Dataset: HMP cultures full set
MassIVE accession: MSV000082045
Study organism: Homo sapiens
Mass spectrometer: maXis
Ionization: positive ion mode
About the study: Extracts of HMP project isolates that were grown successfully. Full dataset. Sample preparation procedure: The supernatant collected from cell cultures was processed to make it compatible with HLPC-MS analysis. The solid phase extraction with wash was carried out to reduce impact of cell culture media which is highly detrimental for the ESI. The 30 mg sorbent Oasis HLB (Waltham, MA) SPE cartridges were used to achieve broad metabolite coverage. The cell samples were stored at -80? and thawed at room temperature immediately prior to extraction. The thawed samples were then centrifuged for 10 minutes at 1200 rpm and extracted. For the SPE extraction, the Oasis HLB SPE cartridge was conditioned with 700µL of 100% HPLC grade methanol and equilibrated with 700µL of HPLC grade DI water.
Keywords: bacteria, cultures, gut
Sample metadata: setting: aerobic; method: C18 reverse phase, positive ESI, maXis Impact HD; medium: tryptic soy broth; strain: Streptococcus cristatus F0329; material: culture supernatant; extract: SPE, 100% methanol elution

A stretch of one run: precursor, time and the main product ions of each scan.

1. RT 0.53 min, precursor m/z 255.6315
[195.113,100] [110.071,32] [194.131,22] [196.115,16] [116.072,13] [234.123,10] [86.098,10] [125.070,10] [167.117,10] [143.060,9] [251.148,9] [166.061,8] [120.079,7] [99.044,7]

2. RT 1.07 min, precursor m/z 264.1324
[264.134,100] [86.097,81] [244.164,43] [157.133,36] [84.083,13] [118.048,10] [136.081,10] [147.122,10] [209.090,9] [110.073,8] [87.095,8] [129.118,8] [84.042,7] [245.167,7]

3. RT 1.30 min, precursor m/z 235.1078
[120.081,100] [207.110,64] [103.053,14] [114.039,12] [121.083,11] [162.092,9] [144.051,9] [91.055,8] [189.100,8] [143.064,7] [144.089,6] [190.124,5] [113.032,4] [172.079,4]

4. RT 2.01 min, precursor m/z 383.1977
[186.123,100] [156.077,36] [127.085,21] [169.098,21] [284.121,21] [110.071,18] [141.102,16] [363.181,15] [244.166,14] [155.087,13] [214.120,13] [84.079,12] [120.079,12] [187.125,12]

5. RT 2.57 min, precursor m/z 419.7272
[230.114,100] [337.224,36] [365.219,26] [155.081,24] [217.134,21] [213.088,14] [245.129,13] [183.149,12] [399.204,12] [231.117,10] [252.135,10] [120.080,8] [127.086,8] [133.061,6]

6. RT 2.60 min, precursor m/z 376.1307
[229.098,100] [120.051,39] [376.131,28] [217.081,15] [245.067,12] [230.103,10] [86.075,9] [185.119,6] [116.043,6] [169.092,4] [343.115,3]

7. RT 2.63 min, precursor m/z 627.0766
[383.062,100] [627.077,77] [229.054,45] [155.013,22] [384.065,19] [286.051,16] [217.039,14] [127.031,12] [245.021,7] [530.065,7] [120.028,6] [399.028,6] [230.058,5] [183.069,3]

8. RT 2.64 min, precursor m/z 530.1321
[229.083,100] [127.046,25] [155.033,25] [530.132,18] [230.086,13] [302.056,12] [376.106,9] [120.043,8] [399.079,4] [274.069,4] [284.050,3]

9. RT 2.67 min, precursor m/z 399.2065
[116.063,100] [84.039,37] [120.073,29] [197.116,26] [227.089,26] [101.064,26] [86.090,23] [217.119,18] [169.122,17] [245.114,12] [342.160,12] [126.046,11] [98.054,10] [195.100,10]

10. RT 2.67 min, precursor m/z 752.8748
[215.126,100] [653.320,56] [340.140,35] [226.104,29] [453.216,24] [654.320,20] [229.140,20] [635.313,14] [638.310,14] [316.166,13] [636.302,13] [183.137,12] [173.118,10] [86.091,10]

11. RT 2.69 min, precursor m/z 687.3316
[229.154,100] [440.250,29] [217.082,24] [212.103,18] [167.081,16] [230.157,14] [120.080,14] [288.119,12] [189.087,10] [185.092,9] [534.220,9] [535.261,8] [309.144,8] [157.096,8]

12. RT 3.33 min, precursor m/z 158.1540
[158.155,100] [138.084,16] [103.093,12] [138.958,12] [92.944,8] [101.000,8] [102.092,8] [74.931,8] [122.981,7]

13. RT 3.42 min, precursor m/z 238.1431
[178.120,100] [238.141,88] [179.127,19] [109.063,9] [119.084,8] [121.089,7] [137.113,5] [166.092,5] [135.103,4] [139.112,4] [162.088,4] [148.076,4] [180.126,4] [103.980,3]

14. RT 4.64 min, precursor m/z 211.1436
[211.146,100] [201.073,13] [86.097,13] [194.913,11] [168.905,10] [183.150,9] [184.154,9] [114.089,8] [155.072,8] [125.985,8] [192.101,7] [138.125,7] [125.070,6] [98.042,6]

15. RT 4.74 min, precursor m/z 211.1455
[211.145,100] [86.094,19] [194.124,8] [162.003,8] [183.146,6] [154.075,6] [189.018,6] [150.897,6] [98.061,4] [86.961,4] [125.988,4] [169.099,4] [185.168,3] [95.087,3]

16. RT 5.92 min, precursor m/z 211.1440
[211.148,100] [98.059,31] [152.048,15] [114.092,13] [166.953,13] [105.032,12] [110.061,12] [164.141,12] [175.011,12] [166.127,11] [170.117,11] [86.103,10] [126.956,10] [190.889,6]

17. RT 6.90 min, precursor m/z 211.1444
[211.141,100] [153.167,11] [151.110,10] [153.063,9] [100.066,8] [83.048,8] [152.086,8] [151.074,7] [114.093,7] [131.049,7] [155.083,7] [183.138,7] [84.959,7] [86.097,6]

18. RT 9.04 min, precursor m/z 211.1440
[211.146,100] [110.098,12] [138.130,12] [196.094,8] [126.068,8] [155.145,7] [127.111,6] [166.051,6] [97.030,6] [154.073,6] [184.150,6] [86.097,6] [97.062,6] [195.185,5]

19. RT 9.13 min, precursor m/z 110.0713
[110.073,100] [97.999,21] [97.009,17] [88.004,17] [100.009,14] [79.002,11] [89.003,11] [106.016,6]

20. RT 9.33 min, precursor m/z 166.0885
[120.079,100] [124.087,54] [125.078,25] [126.089,15] [121.076,13] [122.066,11] [85.034,10] [126.074,8] [82.064,7] [121.091,7] [139.119,7] [148.073,7] [161.103,7] [109.059,7]

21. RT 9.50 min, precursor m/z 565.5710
[282.283,100] [310.313,73] [565.571,66] [299.309,46] [327.341,35] [281.297,31] [309.328,21] [283.283,15] [311.318,15] [300.315,10] [328.341,9] [547.570,4] [312.320,4]

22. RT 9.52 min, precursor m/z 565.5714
[310.314,100] [282.282,95] [565.573,87] [299.310,59] [327.340,56] [281.298,34] [309.331,25] [311.317,22] [283.288,17] [300.314,13] [328.341,12] [284.287,3]

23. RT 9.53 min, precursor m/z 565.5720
[310.314,100] [282.282,97] [565.573,88] [299.309,64] [327.341,56] [309.330,32] [281.298,29] [311.318,21] [283.285,17] [300.311,12] [328.342,9] [547.562,3]

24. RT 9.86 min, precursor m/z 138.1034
[138.106,100] [121.076,18] [97.087,15] [122.090,15] [110.074,10] [136.111,10] [109.074,5]

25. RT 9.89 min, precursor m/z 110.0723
[110.072,100] [97.010,13] [89.000,7] [82.052,4]

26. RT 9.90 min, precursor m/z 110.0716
[110.073,100] [97.011,11] [92.048,9] [79.000,8] [83.064,8] [88.004,6]

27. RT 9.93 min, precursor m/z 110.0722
[110.074,100] [93.047,12] [88.001,9]

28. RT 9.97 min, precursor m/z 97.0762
[97.078,100] [81.041,4]

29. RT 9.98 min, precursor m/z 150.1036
[150.105,100] [123.091,12] [133.077,11] [110.088,8] [82.943,8] [134.092,7] [92.048,6] [110.072,6] [140.060,6] [132.059,6] [133.107,5] [135.085,5] [111.079,5] [125.086,5]
